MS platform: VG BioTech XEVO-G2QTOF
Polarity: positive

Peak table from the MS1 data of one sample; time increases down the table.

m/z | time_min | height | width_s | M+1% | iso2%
433.235 | 5.28 | 6.6e2 | 13 | - | -
301.176 | 5.31 | 7.7e2 | 10 | - | -
415.142 | 5.31 | 2.0e2 | 7 | - | -
143.106 | 5.31 | 1.7e2 | 11 | - | -
413.214 | 5.33 | 7.6e2 | 15 | - | -
586.237 | 5.33 | 5.2e2 | 20 | - | -
435.256 | 5.33 | 4.0e2 | 14 | - | -
1108.495 | 5.33 | 3.1e2 | 7 | - | -
989.505 | 5.33 | 2.3e2 | 11 | - | -
1169.446 | 5.33 | 1.9e2 | 15 | - | -
217.160 | 5.33 | 1.6e2 | 33 | - | -
586.214 | 5.36 | 7.2e2 | 12 | - | -
1192.447 | 5.36 | 6.5e2 | 18 | 88 | -
281.156 | 5.36 | 6.1e2 | 19 | - | -
107.085 | 5.36 | 4.6e2 | 25 | - | -
1202.939 | 5.36 | 4.6e2 | 10 | - | -
1493.069 | 5.36 | 4.5e2 | 10 | - | -
124.083 | 5.36 | 4.1e2 | 14 | - | -
1193.983 | 5.36 | 3.8e2 | 18 | - | -
1454.081 | 5.36 | 3.6e2 | 17 | - | -
1492.548 | 5.36 | 3.1e2 | 10 | - | -
987.515 | 5.36 | 3.0e2 | 11 | - | -
1463.065 | 5.36 | 2.4e2 | 10 | - | -
1143.942 | 5.36 | 2.2e2 | 14 | - | -
1452.616 | 5.36 | 1.9e2 | 15 | - | -
1154.484 | 5.36 | 1.8e2 | 15 | - | -
1186.453 | 5.41 | 5.5e2 | 12 | - | -
997.355 | 5.41 | 2.2e2 | 15 | - | -
1162.964 | 5.41 | 2.0e2 | 12 | - | -
1005.491 | 5.41 | 2.0e2 | 18 | - | -
646.282 | 5.41 | 1.4e2 | 19 | - | -
1124.492 | 5.44 | 6.2e2 | 12 | 33 | -
151.075 | 5.44 | 5.8e2 | 17 | - | -
1161.988 | 5.44 | 5.5e2 | 15 | 73 | -
1119.571 | 5.44 | 5.2e2 | 9 | - | -
1201.981 | 5.44 | 5.2e2 | 14 | - | -
125.062 | 5.44 | 4.5e2 | 18 | - | -
143.069 | 5.44 | 3.8e2 | 11 | - | -
453.271 | 5.44 | 3.8e2 | 23 | - | -
1183.932 | 5.44 | 2.7e2 | 15 | - | -
300.170 | 5.44 | 2.6e2 | 15 | - | -
1169.476 | 5.44 | 2.6e2 | 14 | - | -
988.503 | 5.44 | 1.9e2 | 14 | - | -
935.396 | 5.44 | 1.9e2 | 11 | - | -
1453.584 | 5.46 | 6.1e2 | 8 | - | -
459.303 | 5.46 | 5.9e2 | 12 | - | -
273.221 | 5.46 | 4.5e2 | 15 | - | -
1024.547 | 5.46 | 4.0e2 | 8 | 66 | -
219.176 | 5.46 | 3.9e2 | 20 | - | -
1168.435 | 5.46 | 3.8e2 | 11 | - | -
1143.982 | 5.46 | 3.3e2 | 14 | - | -
1462.598 | 5.46 | 3.1e2 | 14 | 99 | -
1089.515 | 5.46 | 2.6e2 | 28 | - | -
1153.446 | 5.46 | 2.1e2 | 15 | - | -
1185.406 | 5.46 | 2.1e2 | 15 | - | -
1162.020 | 5.46 | 1.5e2 | 15 | - | -
1185.460 | 5.49 | 6.8e2 | 21 | - | -
1153.474 | 5.49 | 4.6e2 | 15 | 89 | -
421.265 | 5.49 | 4.5e2 | 28 | - | -
1129.399 | 5.49 | 4.1e2 | 15 | - | -
529.181 | 5.49 | 3.4e2 | 12 | - | -
95.085 | 5.49 | 2.7e2 | 19 | - | -
398.140 | 5.49 | 2.3e2 | 17 | - | -
109.064 | 5.49 | 1.5e2 | 18 | - | -
503.336 | 5.49 | 1.5e2 | 16 | - | -
171.098 | 5.54 | 3.5e2 | 8 | - | -
1162.993 | 5.54 | 2.0e2 | 15 | - | -
159.118 | 5.54 | 1.9e2 | 34 | - | -
639.194 | 5.56 | 4.1e2 | 9 | - | -
433.228 | 5.58 | 6.2e2 | 9 | - | -
204.181 | 5.58 | 2.0e2 | 11 | - | -
253.189 | 5.58 | 1.3e2 | 12 | - | -
643.266 | 5.61 | 6.7e2 | 6 | - | -
209.117 | 5.61 | 6.2e2 | 6 | - | -
221.187 | 5.61 | 3.3e2 | 14 | - | -
147.114 | 5.61 | 1.9e2 | 15 | - | -
432.215 | 5.61 | 1.5e2 | 9 | - | -
219.173 | 5.63 | 4.0e2 | 22 | - | -
285.188 | 5.63 | 1.8e2 | 16 | - | -
455.281 | 5.63 | 1.7e2 | 13 | - | -
177.055 | 5.63 | 1.6e2 | 9 | - | -
169.050 | 5.67 | 7.5e2 | 13 | - | -
127.039 | 5.67 | 7.2e2 | 9 | - | -
625.250 | 5.67 | 6.2e2 | 9 | - | -
719.327 | 5.67 | 5.5e2 | 5 | - | -
455.269 | 5.67 | 3.6e2 | 12 | - | -
111.020 | 5.67 | 3.4e2 | 13 | - | -
109.027 | 5.67 | 2.9e2 | 7 | - | -
520.288 | 5.68 | 5.1e2 | 8 | - | -
127.043 | 5.68 | 1.8e2 | 13 | - | -
406.277 | 5.70 | 7.6e2 | 15 | - | -
450.240 | 5.70 | 4.5e2 | 4 | - | -
993.540 | 5.70 | 1.4e2 | 17 | - | -
1335.631 | 5.73 | 2.8e2 | 14 | - | -
691.351 | 5.73 | 2.0e2 | 22 | - | -
1070.478 | 5.73 | 1.9e2 | 20 | - | -
1069.512 | 5.73 | 1.3e2 | 33 | - | -
937.515 | 5.76 | 4.7e2 | 13 | - | -
459.312 | 5.76 | 4.3e2 | 14 | - | -
590.281 | 5.76 | 3.9e2 | 15 | - | -
